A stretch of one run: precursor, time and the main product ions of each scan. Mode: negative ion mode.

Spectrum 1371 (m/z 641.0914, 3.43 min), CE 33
61.9886 43
94.9968 124
96.9926 43
202.0788 999
203.0866 537
543.0565 240

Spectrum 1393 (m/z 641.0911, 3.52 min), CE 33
61.9883 41
94.9971 133
105.0176 41
173.0247 42
202.0788 999
203.0872 467
543.0546 338
641.0926 78

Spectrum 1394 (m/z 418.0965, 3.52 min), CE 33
61.9887 43
68.9958 456
112.9856 999
202.0788 996
203.0866 476
418.0966 67

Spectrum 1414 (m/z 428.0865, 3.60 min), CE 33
79.9574 139
94.9809 99
122.9758 999
202.0788 233
203.0868 137

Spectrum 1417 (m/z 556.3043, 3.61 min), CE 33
78.9589 67
202.0788 999
203.0864 527
331.2644 184
556.3016 455

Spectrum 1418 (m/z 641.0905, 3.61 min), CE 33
94.9975 131
173.0247 64
201.0713 57
202.0788 999
203.0865 431
543.0526 267
625.0561 49

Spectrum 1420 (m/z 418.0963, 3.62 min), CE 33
68.9958 456
112.9857 999
202.0788 607
203.0867 340
418.0985 55

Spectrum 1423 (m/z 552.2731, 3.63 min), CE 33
59.0138 45
78.9592 108
140.0125 59
196.0390 32
202.0788 747
203.0867 401
242.0447 51
283.2434 78
327.2326 139
552.2725 999

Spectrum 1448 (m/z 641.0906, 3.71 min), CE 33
94.9969 150
105.0183 54
202.0788 999
203.0869 551
543.0579 304

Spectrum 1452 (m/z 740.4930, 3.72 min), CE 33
61.9883 999
202.0788 41
740.4922 383

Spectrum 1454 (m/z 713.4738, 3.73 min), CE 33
201.0706 5
202.0788 92
203.0864 50
677.4965 21
713.4730 999

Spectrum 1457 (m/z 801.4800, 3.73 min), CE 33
79.9572 111
94.9808 114
122.9757 999
202.0788 121
203.0865 69
801.4799 83

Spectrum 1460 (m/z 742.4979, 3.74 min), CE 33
61.9884 999
63.9926 165
202.0788 416
203.0864 213

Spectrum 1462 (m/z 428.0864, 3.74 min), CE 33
61.9888 45
79.9573 153
94.9811 73
122.9757 999
202.0788 784
203.0869 491

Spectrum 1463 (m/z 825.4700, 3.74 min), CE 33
61.9884 727
146.9661 764
201.0709 49
202.0788 999
203.0862 571

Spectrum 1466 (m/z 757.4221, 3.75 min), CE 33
78.9189 999
202.0788 856
203.0864 540
757.4230 390

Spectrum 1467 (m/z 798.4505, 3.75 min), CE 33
61.9884 511
119.9470 706
119.9764 111
202.0788 999
203.0865 536

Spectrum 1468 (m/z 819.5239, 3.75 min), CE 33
59.0139 491
122.9761 76
140.9866 208
141.0171 510
201.0721 41
202.0788 999
203.0867 450
677.4968 176
737.5245 115

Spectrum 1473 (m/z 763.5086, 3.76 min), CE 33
85.0043 910
201.0729 61
202.0788 999
203.0864 541
678.5015 116
763.5059 102

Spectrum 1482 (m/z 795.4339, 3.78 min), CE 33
116.9286 751
202.0788 999
203.0866 591
713.4760 56
795.4265 68

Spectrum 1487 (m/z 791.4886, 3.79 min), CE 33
68.9959 136
112.9856 177
201.0719 50
202.0788 999
202.1027 53
203.0864 573

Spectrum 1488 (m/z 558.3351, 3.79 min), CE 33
61.9884 99
202.0788 999
203.0868 545
283.2646 247
508.3409 150
558.3348 92

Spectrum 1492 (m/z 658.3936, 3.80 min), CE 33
135.0316 229
201.0716 52
202.0788 999
203.0866 577

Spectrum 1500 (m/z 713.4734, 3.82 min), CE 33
201.0711 8
202.0788 106
203.0862 52
217.0026 8
677.4955 25
713.4734 999

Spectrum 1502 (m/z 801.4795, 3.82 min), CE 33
79.9574 102
94.9809 97
122.9758 999
202.0788 263
203.0866 127
801.4763 115

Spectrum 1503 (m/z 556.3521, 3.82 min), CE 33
61.9884 999
202.0788 621
203.0868 286
255.2343 51
256.2373 67
483.3208 45

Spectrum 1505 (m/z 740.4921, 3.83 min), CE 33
61.9883 999
202.0788 87
203.0868 47
740.4922 369

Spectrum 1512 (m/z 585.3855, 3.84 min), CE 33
61.9884 999
202.0788 146
203.0864 81
284.2679 56
511.3499 104

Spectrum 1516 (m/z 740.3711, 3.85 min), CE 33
61.9884 999
202.0788 95
203.0866 54
217.0031 51

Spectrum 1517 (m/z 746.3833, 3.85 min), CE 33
59.0138 417
61.9883 42
141.0168 504
202.0788 999
203.0864 451
223.0201 202

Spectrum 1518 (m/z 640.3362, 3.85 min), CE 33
61.9884 52
116.9286 101
116.9726 716
118.9693 45
201.0707 45
202.0788 999
203.0864 489
508.3362 45
543.0547 154
558.3417 49

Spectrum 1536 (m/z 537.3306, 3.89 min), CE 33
78.9589 120
201.0696 43
202.0788 760
203.0865 385
224.0698 65
255.2332 340
256.2363 606
480.3091 95
481.3123 999

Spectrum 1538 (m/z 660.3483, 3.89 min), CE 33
59.0138 623
141.0170 729
201.0712 58
202.0788 999
203.0862 536
574.6183 40

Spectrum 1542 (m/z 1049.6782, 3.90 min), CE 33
59.0139 141
78.9591 137
202.0788 137
203.0865 71
224.0695 73
255.2330 994
480.3094 800
554.3465 999

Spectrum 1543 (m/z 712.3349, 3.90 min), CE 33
59.0139 333
174.9924 126
202.0788 241
203.0863 142
217.0032 999

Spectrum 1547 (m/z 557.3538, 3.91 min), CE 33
61.9884 999
202.0788 115
203.0864 57
255.2330 48
256.2364 59
483.3174 107

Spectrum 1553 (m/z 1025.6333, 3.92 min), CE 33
78.9591 57
201.0710 68
202.0788 999
203.0863 545
255.2326 310
480.3076 233
530.3007 280

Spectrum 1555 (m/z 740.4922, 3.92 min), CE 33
61.9884 999
202.0788 211
203.0869 116
740.4925 526

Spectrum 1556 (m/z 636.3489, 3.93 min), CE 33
59.0139 782
141.0170 999
201.0705 43
202.0788 564
203.0865 352
636.3529 46

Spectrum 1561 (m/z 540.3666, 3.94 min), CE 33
59.0138 455
78.9590 548
168.0430 70
202.0788 331
203.0865 187
224.0689 89
241.2173 844
377.2439 41
466.3216 999

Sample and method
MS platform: Thermo Orbitrap Exploris 120
Run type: pooled QC
Sample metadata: chromatography: HILIC; ACQUITY UPLC BEH Amide (150 x 2.1 mm, 1.7 μm); material: Colon
Study: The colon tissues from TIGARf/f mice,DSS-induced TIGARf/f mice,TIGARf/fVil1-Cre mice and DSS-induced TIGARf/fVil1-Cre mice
